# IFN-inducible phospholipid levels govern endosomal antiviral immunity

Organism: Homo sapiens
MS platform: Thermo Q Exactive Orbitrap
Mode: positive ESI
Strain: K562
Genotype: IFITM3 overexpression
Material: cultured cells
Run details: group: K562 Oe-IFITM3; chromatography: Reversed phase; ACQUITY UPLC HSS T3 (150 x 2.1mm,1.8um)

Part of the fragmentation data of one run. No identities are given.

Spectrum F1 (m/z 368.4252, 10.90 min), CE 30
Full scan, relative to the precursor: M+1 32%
| m/z | rel. int. |
|---|---|
| 52.9464 | 41 |
| 57.0708 | 74 |
| 59.0613 | 61 |
| 71.0862 | 77 |
| 95.0860 | 88 |
| 101.0600 | 96 |
| 102.1282 | 71 |
| 106.9815 | 41 |
| 111.0447 | 64 |
| 120.9668 | 43 |
| 121.1021 | 67 |
| 129.0546 | 137 |
| 148.8232 | 40 |
| 157.9980 | 46 |
| 167.9330 | 46 |
| 170.1697 | 43 |
| 225.2274 | 43 |
| 268.2667 | 63 |
| 368.4251 | 999 |

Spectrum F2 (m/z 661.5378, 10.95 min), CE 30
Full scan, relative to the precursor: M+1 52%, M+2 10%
| m/z | rel. int. |
|---|---|
| 57.0708 | 899 |
| 59.0613 | 464 |
| 71.0864 | 288 |
| 81.0707 | 397 |
| 95.0859 | 810 |
| 109.1017 | 436 |
| 182.1806 | 269 |
| 222.0063 | 296 |
| 254.9176 | 300 |
| 259.7097 | 284 |
| 261.9692 | 348 |
| 278.2843 | 599 |
| 309.2786 | 906 |
| 311.2940 | 501 |
| 408.7706 | 289 |
| 439.3773 | 377 |
| 461.3600 | 467 |
| 484.6846 | 368 |
| 495.2616 | 445 |
| 501.0959 | 358 |
| 501.5247 | 309 |
| 661.5338 | 999 |

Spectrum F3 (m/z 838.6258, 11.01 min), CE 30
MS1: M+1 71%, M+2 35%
| m/z | rel. int. |
|---|---|
| 59.0612 | 371 |
| 71.0863 | 369 |
| 81.0703 | 279 |
| 86.0973 | 465 |
| 92.0798 | 819 |
| 97.1017 | 274 |
| 126.8553 | 271 |
| 146.9818 | 412 |
| 184.0728 | 331 |
| 264.2682 | 343 |
| 275.8100 | 303 |
| 410.2060 | 301 |
| 654.6140 | 342 |
| 763.5029 | 320 |
| 773.5401 | 999 |
| 774.5402 | 753 |
| 775.5510 | 346 |
| 778.6106 | 363 |
| 798.7572 | 316 |

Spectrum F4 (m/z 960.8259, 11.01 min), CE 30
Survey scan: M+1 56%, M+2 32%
| m/z | rel. int. |
|---|---|
| 71.0862 | 691 |
| 94.1236 | 746 |
| 234.1428 | 894 |
| 417.2387 | 849 |
| 867.2962 | 999 |

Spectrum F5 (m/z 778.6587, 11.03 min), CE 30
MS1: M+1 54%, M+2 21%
| m/z | rel. int. |
|---|---|
| 102.1281 | 61 |
| 184.0731 | 109 |
| 211.0276 | 121 |
| 227.0222 | 447 |
| 228.0227 | 95 |
| 229.0225 | 62 |
| 237.0424 | 110 |
| 239.0588 | 687 |
| 240.0590 | 161 |
| 243.0172 | 344 |
| 244.0172 | 96 |
| 253.0386 | 75 |
| 255.0539 | 613 |
| 256.0552 | 121 |
| 257.0527 | 84 |
| 259.0120 | 66 |
| 261.0277 | 87 |
| 271.0482 | 999 |
| 272.0491 | 171 |
| 273.0451 | 102 |
| 289.0582 | 129 |
| 491.3403 | 136 |

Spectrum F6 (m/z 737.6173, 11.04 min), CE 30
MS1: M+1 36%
| m/z | rel. int. |
|---|---|
| 59.0613 | 999 |
| 73.9141 | 72 |
| 95.0856 | 73 |
| 102.1286 | 103 |
| 194.9958 | 93 |
| 197.0113 | 126 |
| 198.2149 | 80 |
| 213.0053 | 147 |
| 214.9861 | 97 |
| 218.0772 | 84 |
| 229.0012 | 398 |
| 289.2443 | 102 |
| 474.7417 | 93 |
| 582.0004 | 98 |

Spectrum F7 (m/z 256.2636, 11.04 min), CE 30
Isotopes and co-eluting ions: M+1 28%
| m/z | rel. int. |
|---|---|
| 53.0699 | 234 |
| 58.0661 | 358 |
| 59.0612 | 567 |
| 92.0802 | 585 |
| 97.9926 | 237 |
| 98.9762 | 474 |
| 104.9930 | 366 |
| 116.9725 | 345 |
| 157.9756 | 314 |
| 158.0120 | 357 |
| 171.9447 | 859 |
| 173.9417 | 517 |
| 175.0648 | 281 |
| 176.0231 | 376 |
| 196.0942 | 288 |
| 256.2629 | 999 |

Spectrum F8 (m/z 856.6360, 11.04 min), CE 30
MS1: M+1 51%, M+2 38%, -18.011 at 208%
| m/z | rel. int. |
|---|---|
| 75.0657 | 331 |
| 92.0764 | 525 |
| 146.9385 | 293 |
| 174.9502 | 265 |
| 176.1146 | 288 |
| 478.0265 | 328 |
| 521.2590 | 590 |
| 681.7243 | 302 |
| 762.5037 | 533 |
| 773.5336 | 999 |
| 774.5367 | 697 |

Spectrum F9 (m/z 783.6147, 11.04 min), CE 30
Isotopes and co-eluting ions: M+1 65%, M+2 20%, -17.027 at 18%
| m/z | rel. int. |
|---|---|
| 59.0613 | 896 |
| 102.1281 | 999 |
| 110.0142 | 461 |
| 129.9120 | 408 |
| 181.0614 | 427 |
| 184.0726 | 822 |
| 273.0456 | 548 |
| 275.2878 | 509 |
| 280.0204 | 458 |
| 372.1644 | 442 |
| 513.0151 | 491 |
| 634.7510 | 460 |

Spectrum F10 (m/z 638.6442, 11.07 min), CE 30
| m/z | rel. int. |
|---|---|
| 59.0613 | 519 |
| 70.0324 | 180 |
| 92.0760 | 584 |
| 106.0333 | 236 |
| 109.1010 | 246 |
| 252.0168 | 224 |
| 283.2618 | 999 |
| 311.2953 | 999 |
| 322.0524 | 223 |
| 493.3603 | 275 |
| 572.9478 | 294 |
| 587.5213 | 257 |
| 620.6318 | 663 |

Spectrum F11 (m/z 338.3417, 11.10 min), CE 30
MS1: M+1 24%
| m/z | rel. int. |
|---|---|
| 57.0707 | 682 |
| 59.0612 | 378 |
| 67.0551 | 428 |
| 69.0707 | 785 |
| 71.0864 | 553 |
| 81.0705 | 711 |
| 83.0863 | 999 |
| 84.0898 | 348 |
| 85.1017 | 392 |
| 92.0779 | 544 |
| 95.0860 | 762 |
| 97.1017 | 752 |
| 109.1015 | 505 |
| 111.1174 | 461 |
| 114.0916 | 369 |
| 121.1014 | 402 |
| 123.1174 | 316 |
| 135.1168 | 496 |
| 139.1118 | 422 |
| 149.1328 | 419 |
| 326.9357 | 348 |
| 338.3402 | 548 |

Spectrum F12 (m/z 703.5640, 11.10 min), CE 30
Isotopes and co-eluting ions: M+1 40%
| m/z | rel. int. |
|---|---|
| 55.0552 | 374 |
| 57.0707 | 816 |
| 59.0613 | 556 |
| 61.0503 | 378 |
| 71.0863 | 863 |
| 75.0882 | 415 |
| 92.0792 | 847 |
| 105.0012 | 593 |
| 172.9812 | 482 |
| 231.2340 | 507 |
| 232.2476 | 460 |
| 335.2201 | 999 |
| 553.0777 | 525 |
| 570.6913 | 523 |
| 703.5540 | 920 |

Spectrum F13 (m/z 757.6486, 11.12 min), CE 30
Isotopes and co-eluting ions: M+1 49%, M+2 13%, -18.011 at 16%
| m/z | rel. int. |
|---|---|
| 59.0613 | 999 |
| 92.0774 | 40 |

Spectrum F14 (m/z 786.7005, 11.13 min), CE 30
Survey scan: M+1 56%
| m/z | rel. int. |
|---|---|
| 88.1127 | 999 |
| 89.1160 | 43 |
| 184.0733 | 120 |

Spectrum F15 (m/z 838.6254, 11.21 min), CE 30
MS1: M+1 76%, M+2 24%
| m/z | rel. int. |
|---|---|
| 59.0613 | 398 |
| 71.0863 | 405 |
| 84.9716 | 401 |
| 85.1021 | 374 |
| 92.0757 | 526 |
| 92.0808 | 420 |
| 151.8377 | 418 |
| 247.8318 | 347 |
| 268.9773 | 562 |
| 441.3226 | 457 |
| 521.2583 | 563 |
| 538.1097 | 351 |
| 674.1756 | 408 |
| 761.5032 | 797 |
| 762.4864 | 383 |
| 773.5355 | 999 |
| 774.5384 | 669 |

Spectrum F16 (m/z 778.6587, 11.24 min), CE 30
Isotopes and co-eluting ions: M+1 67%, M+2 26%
| m/z | rel. int. |
|---|---|
| 59.0613 | 116 |
| 90.1262 | 53 |
| 102.1281 | 69 |
| 211.0271 | 139 |
| 214.9860 | 77 |
| 227.0222 | 399 |
| 228.0216 | 69 |
| 239.0584 | 664 |
| 240.0588 | 119 |
| 243.0172 | 442 |
| 244.0172 | 104 |
| 245.0133 | 52 |
| 253.0377 | 153 |
| 255.0538 | 657 |
| 256.0536 | 110 |
| 261.0284 | 58 |
| 271.0483 | 999 |
| 272.0498 | 214 |
| 273.0469 | 94 |
| 289.0583 | 178 |
| 491.3371 | 101 |
| 492.3439 | 104 |

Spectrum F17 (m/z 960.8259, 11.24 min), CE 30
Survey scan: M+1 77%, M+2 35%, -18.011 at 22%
| m/z | rel. int. |
|---|---|
| 87.9466 | 739 |
| 92.0770 | 999 |
| 200.8797 | 813 |
| 261.8339 | 784 |
| 339.0912 | 945 |
| 376.9020 | 865 |
| 548.4989 | 882 |
| 590.0281 | 864 |
| 624.2515 | 879 |

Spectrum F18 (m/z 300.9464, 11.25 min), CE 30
| m/z | rel. int. |
|---|---|
| 59.0612 | 844 |
| 92.0749 | 506 |
| 92.0803 | 556 |
| 102.0919 | 619 |
| 136.9403 | 523 |
| 152.9701 | 276 |
| 190.1557 | 251 |
| 235.8867 | 283 |
| 240.2328 | 999 |
| 270.7083 | 255 |
| 276.7597 | 230 |

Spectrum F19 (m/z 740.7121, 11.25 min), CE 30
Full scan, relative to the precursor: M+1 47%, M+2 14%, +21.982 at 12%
| m/z | rel. int. |
|---|---|
| 59.0613 | 999 |
| 60.0453 | 357 |
| 62.9103 | 212 |
| 63.9792 | 200 |
| 92.0756 | 480 |
| 92.0811 | 391 |
| 96.9885 | 213 |
| 102.1280 | 253 |
| 116.9746 | 231 |
| 133.9658 | 218 |
| 270.7090 | 219 |
| 357.0708 | 293 |
| 559.3137 | 222 |

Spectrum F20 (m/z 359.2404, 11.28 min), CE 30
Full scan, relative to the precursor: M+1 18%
| m/z | rel. int. |
|---|---|
| 59.0613 | 249 |
| 79.1103 | 111 |
| 92.0782 | 213 |
| 190.7691 | 118 |
| 263.9712 | 106 |
| 309.1908 | 139 |
| 359.2394 | 999 |

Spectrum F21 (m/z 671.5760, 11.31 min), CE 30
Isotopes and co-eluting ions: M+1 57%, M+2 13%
| m/z | rel. int. |
|---|---|
| 57.0707 | 400 |
| 59.0612 | 978 |
| 75.9453 | 346 |
| 92.0761 | 999 |
| 95.0860 | 764 |
| 100.0335 | 388 |
| 109.1011 | 683 |
| 147.1171 | 492 |
| 369.3511 | 437 |
| 429.7434 | 402 |

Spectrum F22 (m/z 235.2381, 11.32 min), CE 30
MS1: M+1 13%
| m/z | rel. int. |
|---|---|
| 118.1229 | 999 |
| 119.1264 | 69 |
| 132.1384 | 102 |

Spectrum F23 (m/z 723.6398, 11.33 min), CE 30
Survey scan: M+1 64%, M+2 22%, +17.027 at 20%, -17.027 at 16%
| m/z | rel. int. |
|---|---|
| 51.9022 | 40 |
| 59.0613 | 999 |
| 60.0453 | 177 |
| 71.0864 | 61 |
| 81.0704 | 67 |
| 92.0787 | 130 |
| 106.0535 | 49 |
| 270.1698 | 48 |
| 280.3008 | 51 |
| 310.3085 | 57 |
| 320.3337 | 62 |
| 334.0895 | 53 |
| 338.3431 | 82 |
| 353.9461 | 47 |
| 381.4537 | 52 |
| 615.2366 | 49 |
| 706.7122 | 106 |

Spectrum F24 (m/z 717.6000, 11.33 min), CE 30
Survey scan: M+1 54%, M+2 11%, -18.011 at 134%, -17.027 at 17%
| m/z | rel. int. |
|---|---|
| 57.0707 | 271 |
| 59.0613 | 999 |
| 71.0862 | 368 |
| 85.1015 | 307 |
| 92.0742 | 397 |
| 92.0794 | 516 |
| 102.1276 | 419 |
| 127.0588 | 260 |
| 132.8297 | 272 |
| 158.8607 | 298 |
| 189.0163 | 344 |
| 330.3153 | 305 |
| 717.5956 | 582 |

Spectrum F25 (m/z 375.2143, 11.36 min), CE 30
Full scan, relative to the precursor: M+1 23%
| m/z | rel. int. |
|---|---|
| 59.0613 | 999 |
| 61.0313 | 791 |
| 70.0746 | 618 |
| 147.9457 | 771 |
| 174.0519 | 685 |
| 333.7714 | 942 |
| 342.1055 | 713 |
| 375.2127 | 751 |

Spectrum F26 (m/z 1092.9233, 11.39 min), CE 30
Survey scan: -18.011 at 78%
| m/z | rel. int. |
|---|---|
| 92.0209 | 174 |
| 184.0737 | 208 |
| 240.9471 | 159 |
| 258.9582 | 183 |
| 268.9796 | 999 |
| 269.9794 | 168 |
| 270.9955 | 318 |
| 286.9894 | 271 |
| 289.0048 | 201 |
| 521.2614 | 262 |
| 523.2728 | 230 |
| 783.0522 | 194 |
| 997.7745 | 230 |
| 998.7816 | 341 |

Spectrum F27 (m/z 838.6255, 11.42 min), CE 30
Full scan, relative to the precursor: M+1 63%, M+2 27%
| m/z | rel. int. |
|---|---|
| 59.0613 | 368 |
| 71.0864 | 348 |
| 83.0858 | 406 |
| 85.1020 | 368 |
| 92.0754 | 388 |
| 173.1837 | 303 |
| 179.7867 | 321 |
| 261.1576 | 342 |
| 296.0294 | 345 |
| 297.0098 | 419 |
| 383.8239 | 365 |
| 397.7358 | 376 |
| 500.3840 | 364 |
| 521.2576 | 533 |
| 603.6094 | 311 |
| 761.5029 | 441 |
| 773.5397 | 999 |
| 774.5410 | 856 |
| 775.5441 | 468 |

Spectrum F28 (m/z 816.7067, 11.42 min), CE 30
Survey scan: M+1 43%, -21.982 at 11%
| m/z | rel. int. |
|---|---|
| 59.0615 | 176 |
| 95.0479 | 231 |
| 95.0865 | 219 |
| 109.1021 | 156 |
| 121.1015 | 189 |
| 129.9611 | 195 |
| 184.0737 | 999 |
| 280.2646 | 182 |
| 428.2171 | 195 |
| 453.2223 | 167 |
| 463.2047 | 202 |
| 480.5642 | 210 |

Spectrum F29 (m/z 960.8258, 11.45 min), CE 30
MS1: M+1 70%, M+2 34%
| m/z | rel. int. |
|---|---|
| 71.0863 | 999 |
| 339.0934 | 883 |
| 340.0903 | 661 |
| 509.1237 | 607 |
| 522.3303 | 681 |
| 546.6617 | 667 |

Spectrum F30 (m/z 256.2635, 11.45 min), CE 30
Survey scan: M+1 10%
| m/z | rel. int. |
|---|---|
| 51.0737 | 188 |
| 51.8988 | 201 |
| 59.0612 | 422 |
| 105.0306 | 269 |
| 140.1044 | 401 |
| 152.9388 | 475 |
| 153.9337 | 429 |
| 171.9445 | 891 |
| 189.9547 | 275 |
| 194.9938 | 254 |
| 213.8193 | 239 |
| 256.2632 | 999 |
